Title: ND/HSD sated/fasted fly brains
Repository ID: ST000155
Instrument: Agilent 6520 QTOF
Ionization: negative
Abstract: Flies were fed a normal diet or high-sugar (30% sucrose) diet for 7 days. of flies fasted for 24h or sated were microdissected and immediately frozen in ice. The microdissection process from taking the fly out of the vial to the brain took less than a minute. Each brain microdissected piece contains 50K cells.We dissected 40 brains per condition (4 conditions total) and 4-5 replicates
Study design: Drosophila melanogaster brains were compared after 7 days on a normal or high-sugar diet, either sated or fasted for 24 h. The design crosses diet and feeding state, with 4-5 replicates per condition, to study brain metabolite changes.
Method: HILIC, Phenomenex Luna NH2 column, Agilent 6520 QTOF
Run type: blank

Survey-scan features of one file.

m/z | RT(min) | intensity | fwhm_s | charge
553.818 | 18.84 | 1.0e3 | 44 | -
372.866 | 18.84 | 9.5e2 | 77 | -
560.806 | 18.84 | 7.5e2 | 17 | -
502.837 | 18.84 | 5.6e2 | 38 | -
735.768 | 18.84 | 5.3e2 | 22 | -
365.986 | 18.85 | 9.7e2 | 10 | -
416.872 | 18.85 | 9.6e2 | 25 | -
655.791 | 18.85 | 7.9e2 | 17 | -
672.753 | 18.85 | 7.8e2 | 36 | -
478.839 | 18.85 | 6.0e2 | 24 | -
259.921 | 18.87 | 1.3e3 | 41 | -
415.873 | 18.87 | 1.3e3 | 42 | -
517.850 | 18.87 | 1.3e3 | 39 | -
519.849 | 18.87 | 1.1e3 | 44 | -
550.768 | 18.87 | 9.1e2 | 33 | -
380.910 | 18.87 | 6.9e2 | 10 | -
342.999 | 18.87 | 6.0e2 | 14 | -
516.802 | 18.89 | 6.4e2 | 25 | -
209.934 | 18.89 | 6.1e2 | 42 | -
141.017 | 18.89 | 6.0e2 | 10 | -
491.802 | 18.89 | 5.3e2 | 17 | -
272.883 | 18.90 | 1.2e3 | 17 | -
439.876 | 18.90 | 1.1e3 | 63 | -
520.850 | 18.90 | 7.9e2 | 18 | -
477.843 | 18.94 | 7.3e2 | 13 | -
537.807 | 18.94 | 6.6e2 | 40 | -
682.789 | 18.94 | 5.4e2 | 32 | -
350.866 | 18.94 | 5.2e2 | 11 | -
176.929 | 18.95 | 8.7e2 | 12 | -
520.845 | 18.95 | 7.6e2 | 38 | -
199.171 | 18.95 | 5.4e2 | 11 | -
956.975 | 18.97 | 1.3e3 | 34 | -
435.083 | 18.97 | 5.7e2 | 13 | -
432.831 | 18.97 | 5.6e2 | 34 | -
350.859 | 18.99 | 6.1e2 | 11 | -
268.902 | 18.99 | 5.8e2 | 18 | -
141.015 | 18.99 | 5.2e2 | 7 | -
173.078 | 19.00 | 1.1e3 | 28 | -
138.937 | 19.02 | 9.5e2 | 11 | -
171.140 | 19.02 | 7.9e2 | 29 | -
211.028 | 19.02 | 7.4e2 | 6 | -
254.907 | 19.02 | 7.2e2 | 20 | -
358.880 | 19.02 | 6.6e2 | 30 | -
173.113 | 19.02 | 5.5e2 | 7 | -
152.931 | 19.04 | 1.0e3 | 152 | -
236.990 | 19.04 | 9.0e2 | 12 | -
285.101 | 19.04 | 8.0e2 | 14 | -
314.964 | 19.04 | 7.8e2 | 7 | -
339.895 | 19.04 | 6.1e2 | 40 | -
516.797 | 19.04 | 5.9e2 | 22 | -
137.937 | 19.05 | 1.0e3 | 43 | -
236.988 | 19.05 | 9.5e2 | 7 | -
313.907 | 19.05 | 6.5e2 | 11 | -
416.267 | 19.05 | 5.9e2 | 21 | -
431.832 | 19.05 | 5.7e2 | 27 | -
241.005 | 19.05 | 5.2e2 | 8 | -
336.034 | 19.07 | 1.2e3 | 12 | -
276.931 | 19.07 | 7.0e2 | 33 | -
270.935 | 19.07 | 6.1e2 | 14 | -
432.836 | 19.09 | 7.2e2 | 12 | -
435.083 | 19.10 | 7.9e2 | 8 | -
254.960 | 19.10 | 5.6e2 | 15 | -
150.937 | 19.12 | 1.3e3 | 18 | -
416.271 | 19.12 | 8.0e2 | 41 | -
186.973 | 19.12 | 7.7e2 | 24 | -
430.971 | 19.14 | 6.5e2 | 13 | -
480.965 | 19.14 | 6.1e2 | 6 | -
420.995 | 19.15 | 1.2e3 | 8 | -
182.997 | 19.15 | 1.1e3 | 5 | -
414.974 | 19.15 | 1.0e3 | 8 | -
348.996 | 19.15 | 7.0e2 | 8 | -
492.798 | 19.15 | 5.6e2 | 22 | -
259.920 | 19.17 | 1.1e3 | 33 | -
498.975 | 19.17 | 1.0e3 | 8 | -
354.858 | 19.17 | 7.8e2 | 19 | -
283.261 | 19.17 | 6.2e2 | 6 | -
343.020 | 19.19 | 5.3e2 | 10 | -
138.938 | 19.20 | 8.8e2 | 10 | -
260.918 | 19.22 | 8.0e2 | 23 | -
309.103 | 19.22 | 7.7e2 | 5 | -
380.975 | 19.22 | 5.7e2 | 11 | -
622.820 | 19.22 | 5.4e2 | 10 | -
212.917 | 19.24 | 5.8e2 | 16 | -
339.897 | 19.24 | 5.6e2 | 27 | -
114.926 | 19.24 | 5.6e2 | 8 | -
691.974 | 19.25 | 1.2e3 | 14 | -
198.954 | 19.25 | 8.5e2 | 33 | -
807.992 | 19.25 | 7.6e2 | 15 | -
334.861 | 19.25 | 7.4e2 | 9 | -
983.988 | 19.25 | 6.3e2 | 12 | -
292.086 | 19.25 | 6.1e2 | 11 | -
285.097 | 19.25 | 6.1e2 | 8 | -
254.910 | 19.27 | 9.8e2 | 6 | -
380.907 | 19.27 | 9.3e2 | 15 | -
438.965 | 19.27 | 6.6e2 | 10 | -
350.894 | 19.29 | 1.3e3 | 6 | -
372.865 | 19.29 | 8.9e2 | 12 | -
176.980 | 19.29 | 6.2e2 | 12 | -
582.829 | 19.29 | 6.0e2 | 12 | -
334.865 | 19.29 | 5.9e2 | 7 | -
238.981 | 19.29 | 5.8e2 | 9 | -
504.856 | 19.30 | 1.3e3 | 14 | -
186.978 | 19.30 | 7.5e2 | 13 | -
486.852 | 19.32 | 6.2e2 | 11 | -
94.982 | 19.32 | 5.5e2 | 34 | -
365.928 | 19.34 | 1.2e3 | 10 | -
443.907 | 19.34 | 8.4e2 | 7 | -
283.263 | 19.34 | 6.5e2 | 50 | -
506.855 | 19.34 | 5.5e2 | 10 | -
289.947 | 19.35 | 1.1e3 | 7 | -
1030.011 | 19.35 | 9.7e2 | 83 | -
197.959 | 19.35 | 7.0e2 | 12 | -
388.968 | 19.35 | 5.6e2 | 13 | -
270.938 | 19.37 | 9.1e2 | 13 | -
522.879 | 19.37 | 8.4e2 | 11 | -
340.929 | 19.39 | 1.1e3 | 10 | -
88.988 | 19.40 | 7.2e2 | 9 | -
418.905 | 19.40 | 6.5e2 | 9 | -
309.102 | 19.40 | 6.3e2 | 15 | -
98.953 | 19.42 | 1.0e3 | 30 | -
416.875 | 19.42 | 5.8e2 | 15 | -
138.939 | 19.47 | 9.2e2 | 18 | -
455.835 | 19.47 | 6.7e2 | 14 | -
413.821 | 19.47 | 5.9e2 | 12 | -
612.782 | 19.50 | 6.6e2 | 13 | -
306.076 | 19.52 | 9.2e2 | 20 | -
254.909 | 19.52 | 6.6e2 | 9 | -
458.832 | 19.52 | 6.5e2 | 9 | -
380.900 | 19.54 | 6.5e2 | 13 | -
413.876 | 19.54 | 6.2e2 | 7 | -
354.854 | 19.55 | 9.7e2 | 18 | -
579.989 | 19.55 | 5.4e2 | 4 | -
502.010 | 19.57 | 6.1e2 | 8 | -
372.861 | 19.59 | 9.9e2 | 25 | -
494.936 | 19.59 | 6.8e2 | 11 | -
490.799 | 19.59 | 6.1e2 | 4 | -
361.075 | 19.59 | 5.9e2 | 10 | -
416.962 | 19.60 | 8.5e2 | 16 | -
134.973 | 19.60 | 8.0e2 | 31 | -
455.829 | 19.60 | 5.7e2 | 6 | -
358.882 | 19.60 | 5.4e2 | 16 | -
141.016 | 19.62 | 8.4e2 | 60 | -
174.060 | 19.62 | 5.8e2 | 35 | -
235.178 | 19.62 | 5.6e2 | 13 | -
176.930 | 19.64 | 1.2e3 | 25 | -
138.937 | 19.64 | 8.7e2 | 9 | -
143.107 | 19.64 | 8.3e2 | 35 | -
175.948 | 19.69 | 6.4e2 | 4 | -
198.953 | 19.70 | 8.7e2 | 18 | -
334.874 | 19.74 | 7.1e2 | 33 | -
350.855 | 19.74 | 5.7e2 | 4 | -
360.965 | 19.75 | 6.9e2 | 22 | -
168.029 | 19.77 | 5.8e2 | 20 | -
214.936 | 19.79 | 8.8e2 | 10 | -
122.133 | 19.79 | 7.9e2 | 21 | -
115.076 | 19.79 | 6.3e2 | 13 | -
176.939 | 19.80 | 1.1e3 | 16 | -
364.981 | 19.80 | 7.5e2 | 33 | -
166.139 | 19.80 | 6.9e2 | 23 | -
369.000 | 19.82 | 1.1e3 | 14 | -
78.960 | 19.82 | 1.0e3 | 13 | -
196.930 | 19.84 | 8.6e2 | 9 | -
256.895 | 19.85 | 7.7e2 | 24 | -
983.996 | 19.85 | 6.1e2 | 47 | -
212.913 | 19.85 | 5.4e2 | 29 | -
967.998 | 19.85 | 5.4e2 | 15 | -
198.949 | 19.85 | 5.2e2 | 10 | -
314.887 | 19.89 | 7.0e2 | 15 | -
254.910 | 19.89 | 6.9e2 | 17 | -
212.907 | 19.92 | 6.4e2 | 20 | -
171.139 | 19.95 | 8.6e2 | 60 | -
468.844 | 19.95 | 5.9e2 | 32 | -
176.979 | 19.97 | 7.8e2 | 10 | -
236.911 | 19.97 | 5.9e2 | 36 | -
227.200 | 19.97 | 5.4e2 | 14 | -
171.136 | 20.00 | 7.1e2 | 14 | -
486.854 | 20.00 | 5.8e2 | 14 | -
334.869 | 20.02 | 7.1e2 | 8 | -
296.874 | 20.04 | 5.5e2 | 12 | -
160.880 | 20.05 | 6.5e2 | 9 | -
176.934 | 20.07 | 1.0e3 | 20 | -
254.907 | 20.07 | 8.2e2 | 19 | -
370.867 | 20.09 | 1.1e3 | 6 | -
432.822 | 20.09 | 7.2e2 | 13 | -
350.854 | 20.09 | 6.7e2 | 11 | -
408.876 | 20.10 | 6.6e2 | 66 | -
1002.922 | 20.14 | 1.1e3 | 69 | -
214.922 | 20.14 | 8.8e2 | 11 | -
134.970 | 20.14 | 8.6e2 | 15 | -
256.898 | 20.14 | 5.9e2 | 13 | -
227.203 | 20.17 | 5.7e2 | 11 | -
500.836 | 20.17 | 5.6e2 | 9 | -
430.831 | 20.19 | 1.0e3 | 13 | -
174.057 | 20.19 | 6.7e2 | 10 | -
199.170 | 20.19 | 5.5e2 | 26 | -
807.997 | 20.19 | 5.2e2 | 7 | -
354.850 | 20.20 | 7.5e2 | 12 | -
380.905 | 20.20 | 5.9e2 | 18 | -
612.780 | 20.20 | 5.6e2 | 19 | -
457.830 | 20.22 | 7.6e2 | 12 | -
450.833 | 20.24 | 6.9e2 | 49 | -
198.953 | 20.25 | 9.4e2 | 51 | -
173.076 | 20.25 | 8.7e2 | 41 | -
364.979 | 20.25 | 7.2e2 | 33 | -
212.908 | 20.25 | 6.1e2 | 5 | -
439.877 | 20.27 | 5.6e2 | 14 | -
364.889 | 20.29 | 6.7e2 | 9 | -
500.841 | 20.29 | 6.0e2 | 12 | -
455.832 | 20.29 | 5.9e2 | 16 | -
416.272 | 20.30 | 6.0e2 | 38 | -
494.939 | 20.32 | 9.0e2 | 78 | -
155.061 | 20.32 | 7.4e2 | 41 | -
260.916 | 20.32 | 5.9e2 | 7 | -
611.142 | 20.34 | 1.1e3 | 9 | 1
181.014 | 20.34 | 8.9e2 | 11 | -
176.929 | 20.35 | 1.3e3 | 7 | -
506.811 | 20.37 | 9.4e2 | 11 | -
171.139 | 20.37 | 8.9e2 | 45 | -
313.891 | 20.37 | 8.2e2 | 16 | -
276.932 | 20.37 | 5.7e2 | 9 | -
374.856 | 20.39 | 8.3e2 | 19 | -
691.980 | 20.39 | 8.1e2 | 14 | -
691.972 | 20.40 | 1.1e3 | 21 | -
233.047 | 20.40 | 7.3e2 | 21 | -
984.000 | 20.40 | 6.9e2 | 46 | -
283.265 | 20.40 | 6.9e2 | 59 | -
314.890 | 20.42 | 9.1e2 | 7 | -
256.898 | 20.42 | 6.0e2 | 11 | -
519.848 | 20.42 | 5.6e2 | 17 | -
173.078 | 20.44 | 9.8e2 | 13 | -
380.903 | 20.44 | 7.9e2 | 46 | -
120.039 | 20.44 | 7.4e2 | 8 | -
285.049 | 20.44 | 6.5e2 | 11 | -
235.181 | 20.44 | 5.3e2 | 35 | -
176.981 | 20.45 | 7.8e2 | 12 | -
415.871 | 20.45 | 7.4e2 | 32 | -
533.810 | 20.45 | 7.1e2 | 23 | -
643.115 | 20.45 | 6.9e2 | 9 | -
416.869 | 20.47 | 8.4e2 | 36 | -
115.076 | 20.47 | 6.8e2 | 30 | -
354.853 | 20.49 | 1.0e3 | 30 | -
176.977 | 20.49 | 8.0e2 | 14 | -
520.845 | 20.49 | 6.1e2 | 52 | -
285.043 | 20.49 | 5.3e2 | 9 | -
288.914 | 20.50 | 9.1e2 | 16 | -
318.887 | 20.50 | 8.0e2 | 17 | -
399.857 | 20.50 | 5.3e2 | 11 | -
260.921 | 20.52 | 9.2e2 | 19 | -
174.059 | 20.52 | 7.1e2 | 26 | -
537.802 | 20.52 | 5.4e2 | 18 | -
380.906 | 20.54 | 1.0e3 | 8 | -
94.981 | 20.54 | 6.9e2 | 19 | -
291.087 | 20.55 | 6.7e2 | 21 | -
311.907 | 20.55 | 6.7e2 | 5 | -
416.959 | 20.57 | 9.2e2 | 52 | -
285.098 | 20.57 | 5.8e2 | 28 | -
314.887 | 20.59 | 8.6e2 | 5 | -
208.069 | 20.59 | 8.1e2 | 61 | -
430.835 | 20.60 | 1.2e3 | 23 | 1
176.927 | 20.60 | 1.2e3 | 7 | -
306.075 | 20.60 | 8.7e2 | 49 | -
362.051 | 20.60 | 6.9e2 | 15 | -
254.956 | 20.60 | 6.3e2 | 10 | -
196.908 | 20.62 | 1.2e3 | 10 | -
517.850 | 20.62 | 7.3e2 | 30 | -
416.268 | 20.62 | 6.9e2 | 40 | -
253.020 | 20.62 | 5.9e2 | 41 | -
390.866 | 20.64 | 1.3e3 | 48 | -
1030.012 | 20.64 | 1.0e3 | 133 | -
594.777 | 20.64 | 1.0e3 | 19 | -
155.061 | 20.64 | 8.4e2 | 26 | -
141.017 | 20.64 | 8.4e2 | 29 | -
254.904 | 20.65 | 1.0e3 | 23 | -
137.937 | 20.65 | 1.0e3 | 60 | -
313.899 | 20.65 | 6.7e2 | 22 | -
441.873 | 20.65 | 6.1e2 | 10 | -
306.079 | 20.67 | 9.2e2 | 25 | -
413.876 | 20.67 | 7.1e2 | 23 | -
260.919 | 20.69 | 1.0e3 | 28 | -
517.855 | 20.69 | 6.8e2 | 4 | -
428.837 | 20.69 | 6.4e2 | 13 | -
595.774 | 20.69 | 6.3e2 | 12 | -
450.839 | 20.69 | 5.8e2 | 7 | -
432.833 | 20.74 | 8.0e2 | 8 | -
176.931 | 20.75 | 1.1e3 | 7 | -
432.828 | 20.75 | 8.7e2 | 104 | -
254.908 | 20.75 | 8.5e2 | 23 | -
415.872 | 20.75 | 8.3e2 | 15 | -
287.912 | 20.75 | 7.4e2 | 27 | -
468.850 | 20.75 | 5.9e2 | 8 | -
596.792 | 20.75 | 5.8e2 | 10 | -
143.109 | 20.77 | 6.8e2 | 35 | -
366.889 | 20.77 | 5.7e2 | 26 | -
517.848 | 20.79 | 8.2e2 | 9 | -
141.015 | 20.79 | 7.5e2 | 9 | -
212.912 | 20.80 | 9.5e2 | 46 | -
233.041 | 20.80 | 6.2e2 | 7 | -
115.076 | 20.80 | 6.1e2 | 24 | -
235.917 | 20.80 | 5.7e2 | 22 | -
734.766 | 20.84 | 5.3e2 | 25 | -
186.983 | 20.85 | 1.1e3 | 11 | -
458.831 | 20.85 | 9.2e2 | 50 | -
176.928 | 20.87 | 1.0e3 | 15 | -
318.892 | 20.89 | 1.1e3 | 11 | -
254.959 | 20.90 | 6.5e2 | 9 | -
577.818 | 20.92 | 7.7e2 | 40 | -
379.909 | 20.92 | 6.0e2 | 40 | -
137.024 | 20.94 | 1.0e3 | 11 | -
196.906 | 20.95 | 1.1e3 | 9 | -
533.815 | 20.95 | 7.9e2 | 30 | -
371.871 | 20.95 | 7.7e2 | 36 | -
458.826 | 20.95 | 7.2e2 | 6 | -
176.981 | 20.95 | 7.1e2 | 9 | -
416.872 | 20.95 | 6.4e2 | 9 | -
441.872 | 20.95 | 6.2e2 | 23 | -
175.950 | 20.95 | 5.6e2 | 15 | -
371.865 | 20.97 | 7.6e2 | 8 | -
252.926 | 20.97 | 7.3e2 | 6 | -
314.900 | 20.99 | 6.0e2 | 9 | -
283.263 | 21.00 | 5.7e2 | 18 | -
254.955 | 21.02 | 8.2e2 | 18 | -
270.929 | 21.02 | 6.0e2 | 6 | -
499.841 | 21.02 | 5.5e2 | 32 | -
233.045 | 21.04 | 6.9e2 | 12 | -
408.874 | 21.04 | 5.9e2 | 10 | -
595.784 | 21.05 | 9.2e2 | 29 | -
613.785 | 21.07 | 5.7e2 | 66 | -
260.917 | 21.09 | 1.1e3 | 6 | -
347.040 | 21.09 | 9.1e2 | 9 | -
196.914 | 21.09 | 8.7e2 | 9 | -
313.899 | 21.09 | 5.9e2 | 12 | -
416.269 | 21.09 | 5.5e2 | 46 | -
252.922 | 21.10 | 1.1e3 | 24 | -
167.024 | 21.10 | 9.4e2 | 36 | -
415.871 | 21.10 | 9.3e2 | 15 | -
416.964 | 21.10 | 7.4e2 | 12 | -
174.056 | 21.12 | 5.3e2 | 20 | -
339.897 | 21.12 | 5.3e2 | 16 | -
176.980 | 21.14 | 9.0e2 | 7 | -
275.881 | 21.14 | 7.0e2 | 15 | -
254.904 | 21.15 | 9.2e2 | 7 | -
248.973 | 21.19 | 1.1e3 | 59 | -
416.958 | 21.19 | 8.1e2 | 35 | -
435.084 | 21.19 | 6.1e2 | 18 | -
596.807 | 21.19 | 5.8e2 | 6 | -
276.879 | 21.19 | 5.6e2 | 13 | -
208.071 | 21.20 | 8.3e2 | 29 | -
553.815 | 21.20 | 7.3e2 | 47 | -
295.884 | 21.20 | 5.7e2 | 22 | -
216.916 | 21.20 | 5.1e2 | 36 | -
366.893 | 21.22 | 5.5e2 | 15 | -
439.878 | 21.24 | 1.1e3 | 14 | -
374.857 | 21.24 | 7.7e2 | 24 | -
492.801 | 21.24 | 5.8e2 | 11 | -
478.838 | 21.25 | 6.1e2 | 29 | -
330.907 | 21.27 | 9.3e2 | 9 | -
329.030 | 21.27 | 8.5e2 | 47 | -
212.911 | 21.29 | 1.1e3 | 8 | -
254.908 | 21.29 | 9.3e2 | 9 | -
431.837 | 21.29 | 5.6e2 | 31 | -
260.920 | 21.32 | 1.1e3 | 17 | -
198.956 | 21.32 | 7.0e2 | 6 | -
499.850 | 21.32 | 5.7e2 | 9 | -
198.953 | 21.34 | 7.4e2 | 18 | -
630.793 | 21.35 | 6.8e2 | 42 | 1
550.776 | 21.35 | 6.2e2 | 9 | -
580.809 | 21.37 | 7.4e2 | 9 | -
235.916 | 21.37 | 6.2e2 | 5 | -
254.905 | 21.39 | 1.3e3 | 19 | -
314.890 | 21.39 | 8.2e2 | 18 | -
330.903 | 21.40 | 1.2e3 | 24 | -
115.076 | 21.40 | 8.2e2 | 8 | -
295.888 | 21.40 | 5.7e2 | 20 | -
560.802 | 21.40 | 5.2e2 | 21 | -
306.078 | 21.42 | 6.8e2 | 33 | -
390.863 | 21.44 | 9.3e2 | 16 | -
78.045 | 21.44 | 5.4e2 | 19 | -
212.912 | 21.45 | 1.0e3 | 9 | -
374.854 | 21.45 | 8.6e2 | 16 | -
553.824 | 21.45 | 6.9e2 | 10 | -
595.788 | 21.45 | 6.5e2 | 4 | -
313.901 | 21.45 | 5.8e2 | 10 | -
350.857 | 21.47 | 6.4e2 | 17 | -
490.801 | 21.49 | 1.2e3 | 50 | -
186.983 | 21.49 | 1.1e3 | 9 | -
254.956 | 21.49 | 8.4e2 | 15 | -
252.925 | 21.50 | 1.3e3 | 20 | -
380.905 | 21.50 | 1.0e3 | 44 | -
807.991 | 21.50 | 8.4e2 | 13 | -
276.876 | 21.50 | 6.6e2 | 20 | -
120.040 | 21.50 | 5.7e2 | 19 | -
794.009 | 21.50 | 5.7e2 | 28 | -
537.803 | 21.50 | 5.5e2 | 20 | -
1031.981 | 21.50 | 5.5e2 | 12 | -
458.828 | 21.52 | 1.1e3 | 12 | -
441.877 | 21.52 | 6.4e2 | 13 | -
283.262 | 21.52 | 6.1e2 | 26 | -
285.049 | 21.52 | 5.7e2 | 8 | -
455.835 | 21.54 | 1.1e3 | 54 | -
492.796 | 21.54 | 6.5e2 | 33 | -
